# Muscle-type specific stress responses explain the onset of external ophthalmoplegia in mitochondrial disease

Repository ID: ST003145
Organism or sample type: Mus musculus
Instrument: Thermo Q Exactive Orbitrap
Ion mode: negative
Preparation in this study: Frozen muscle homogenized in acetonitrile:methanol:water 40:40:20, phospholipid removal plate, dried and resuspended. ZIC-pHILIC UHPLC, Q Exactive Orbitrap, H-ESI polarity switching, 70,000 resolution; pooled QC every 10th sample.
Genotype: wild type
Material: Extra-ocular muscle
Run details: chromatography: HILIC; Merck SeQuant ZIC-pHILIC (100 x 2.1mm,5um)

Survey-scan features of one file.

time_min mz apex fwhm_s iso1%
10.68 175.025 7.3e6 15 8
10.68 88.041 5.8e6 5 -
10.70 60.993 7.6e8 3 1
10.74 60.993 7.5e8 5 1
10.74 88.041 4.0e7 5 -
10.75 89.025 1.6e7 9 -
10.75 431.091 5.6e6 9 14
10.77 130.062 6.2e7 5 -
10.77 306.077 2.5e7 10 11
10.79 61.005 6.4e6 7 -
10.81 386.147 5.4e6 12 14
10.83 60.993 7.6e8 5 -
10.85 88.041 8.4e7 12 3
10.85 130.062 8.4e7 9 4
10.85 261.131 1.1e7 9 9
10.85 392.201 6.8e6 8 9
10.89 60.993 7.5e8 7 -
10.89 89.025 1.5e7 7 -
10.91 145.062 8.2e7 10 5
10.91 60.009 2.5e7 9 -
10.95 61.006 6.6e6 6 -
10.99 60.993 7.9e8 6 -
10.99 62.997 7.1e6 9 -
11.01 146.046 8.2e7 10 6
11.06 60.993 7.9e8 6 1
11.08 174.041 9.1e7 10 6
11.10 60.993 8.2e8 6 0
11.10 60.009 2.7e7 14 2
11.14 89.025 1.5e7 5 -
11.14 61.006 7.1e6 14 -
11.18 60.993 8.1e8 3 1
11.18 132.030 1.3e7 5 -
11.20 80.975 9.8e6 3 -
11.20 225.099 9.0e6 12 9
11.20 214.049 8.5e6 10 6
11.22 60.993 8.0e8 6 1
11.22 60.009 2.7e7 10 -
11.24 171.006 2.4e7 5 -
11.24 89.025 1.6e7 14 -
11.28 132.030 2.5e7 9 5
11.28 61.997 1.0e7 5 -
11.30 80.975 5.0e7 10 -
11.30 60.980 6.7e6 8 -
11.30 558.066 5.1e6 12 19
11.32 171.006 4.1e7 9 3
11.33 60.009 2.7e7 3 -
11.33 162.957 1.1e7 9 -
11.33 252.988 5.9e6 9 3
11.35 60.993 8.1e8 14 1
11.39 229.012 6.0e6 12 7
11.41 117.020 1.5e7 5 -
11.41 61.006 6.4e6 9 -
11.45 80.975 2.9e7 7 -
11.45 89.025 1.5e7 7 -
11.51 117.020 4.4e7 6 5
11.51 147.030 1.7e7 6 6
11.53 60.009 2.7e7 13 2
11.55 60.993 8.2e8 7 1
11.61 60.993 8.0e8 4 -
11.65 60.993 8.5e8 6 -
11.68 347.040 8.0e7 12 11
11.68 89.025 1.7e7 12 -
11.68 173.016 1.2e7 12 13
11.72 60.009 2.8e7 18 -
11.72 369.022 7.8e6 14 10
11.74 60.993 8.1e8 6 1
11.82 60.993 7.9e8 4 -
11.82 103.004 6.6e6 8 4
11.84 60.993 8.1e8 8 -
11.84 89.025 1.6e7 12 -
11.86 60.993 7.9e8 5 -
11.86 100.986 8.6e6 6 -
11.88 60.993 8.0e8 4 -
11.88 62.997 7.1e6 6 -
11.92 133.014 1.4e7 5 -
11.92 61.006 6.3e6 7 -
11.94 61.996 1.1e7 13 -
11.94 62.997 7.8e6 33 -
11.98 89.025 1.5e7 6 -
12.00 60.980 7.1e6 30 -
12.02 60.994 1.0e7 12 -
12.02 56.996 5.3e6 9 -
12.04 89.025 1.6e7 8 -
12.04 115.004 7.6e6 5 -
12.06 60.993 8.0e8 9 -
12.06 133.014 1.2e8 12 4
12.11 60.993 8.1e8 7 -
12.11 115.004 9.9e6 6 5
12.11 166.957 7.5e6 15 -
12.13 96.970 2.3e7 21 -
12.13 118.952 5.7e6 13 -
12.15 60.009 2.7e7 23 1
12.15 56.996 7.7e6 6 -
12.17 61.006 6.6e6 7 -
12.19 89.025 1.5e7 6 -
12.23 158.944 9.3e6 29 -
12.25 60.993 8.1e8 12 -
12.25 166.957 1.1e7 9 -
12.25 224.916 8.0e6 28 -
12.27 60.009 2.5e7 7 -
12.29 100.986 1.8e7 23 -
12.29 61.005 6.4e6 7 -
12.31 122.968 8.6e6 16 -
12.35 133.014 9.2e6 8 -
12.39 56.996 9.2e6 15 -
12.41 179.056 2.2e7 12 7
12.43 61.006 6.8e6 9 -
12.45 60.009 2.7e7 12 -
12.45 80.012 5.1e6 7 -
12.47 60.993 8.2e8 11 1
12.47 188.939 2.1e7 44 -
12.47 228.932 1.5e7 41 -
12.47 166.957 1.3e7 41 -
12.47 184.968 5.7e6 52 -
12.48 303.084 6.4e6 12 11
12.52 122.968 1.0e7 14 -
12.52 62.997 7.1e6 6 -
12.54 100.986 2.2e7 18 -
12.54 56.996 1.0e7 18 -
12.54 61.006 7.0e6 7 -
12.54 96.970 6.1e6 45 -
12.54 60.991 6.0e6 5 -
12.56 162.960 1.3e7 43 -
12.58 294.904 6.2e6 35 -
12.64 100.986 2.1e7 12 2
12.64 61.997 1.1e7 5 -
12.68 60.993 8.1e8 5 0
12.70 60.009 2.5e7 6 1
12.70 89.025 1.5e7 9 -
12.70 122.968 1.0e7 12 -
12.72 60.980 7.4e6 18 -
12.74 60.009 2.7e7 19 1
12.76 60.993 7.9e8 5 1
12.82 60.993 8.3e8 9 1
12.82 122.968 8.4e6 13 -
12.82 56.996 8.4e6 12 -
12.86 60.993 8.3e8 5 1
12.89 100.986 1.7e7 17 -
12.91 60.009 2.7e7 9 -
12.93 60.993 8.3e8 8 -
12.97 89.025 1.6e7 12 -
12.97 61.005 7.3e6 12 -
13.01 60.993 8.4e8 12 -
13.01 56.996 5.9e6 11 -
13.11 60.993 8.3e8 5 -
13.15 61.006 7.4e6 13 -
13.17 60.009 2.7e7 9 -
13.17 62.997 8.2e6 19 -
13.19 89.025 1.5e7 11 -
13.19 96.960 5.1e6 6 -
13.21 60.993 8.4e8 5 -
13.25 60.993 8.4e8 5 -
13.29 60.993 8.6e8 9 -
13.29 116.960 7.5e6 8 -
13.35 60.980 7.3e6 18 -
13.37 89.025 1.5e7 9 -
13.39 60.009 2.7e7 41 2
13.41 60.993 8.6e8 4 2
13.41 139.976 7.2e6 12 -
13.45 60.993 8.7e8 5 2
13.49 95.986 7.0e6 15 3
13.53 60.993 8.5e8 9 -
13.55 89.025 1.5e7 13 -
13.58 60.991 7.1e6 12 -
13.60 160.949 9.3e6 19 -
13.62 116.960 1.5e7 13 -
13.62 95.986 8.0e6 14 -
13.64 61.005 7.4e6 8 -
13.68 61.996 1.0e7 7 -
13.70 61.006 7.3e6 11 -
13.76 60.993 8.6e8 13 -
13.76 139.976 9.6e6 24 -
13.78 89.025 1.4e7 5 -
13.78 160.949 9.6e6 31 4
13.78 236.861 8.5e6 31 -
13.78 198.905 8.2e6 39 3
13.80 60.993 8.3e8 5 -
13.86 60.994 1.1e7 9 -
13.90 61.997 1.1e7 7 -
13.92 95.986 7.3e6 6 -
13.94 89.025 1.4e7 11 -
13.94 62.997 7.8e6 12 -
13.96 60.994 1.8e7 6 -
13.96 61.006 5.4e6 5 -
13.98 61.997 1.1e7 5 -
14.00 89.025 1.3e7 6 -
14.04 61.006 7.5e6 14 -
14.06 62.997 7.4e6 9 -
14.12 60.993 8.6e8 24 -
14.13 116.960 8.4e6 6 -
14.17 61.997 1.1e7 5 -
14.19 60.009 2.6e7 25 -
14.21 89.025 1.5e7 13 -
14.23 62.997 7.7e6 10 -
14.25 89.025 1.4e7 4 -
14.29 60.993 8.6e8 8 -
14.33 60.993 8.5e8 6 -
14.37 60.993 8.1e8 5 2
14.45 61.006 7.3e6 5 -
14.49 60.993 8.7e8 14 1
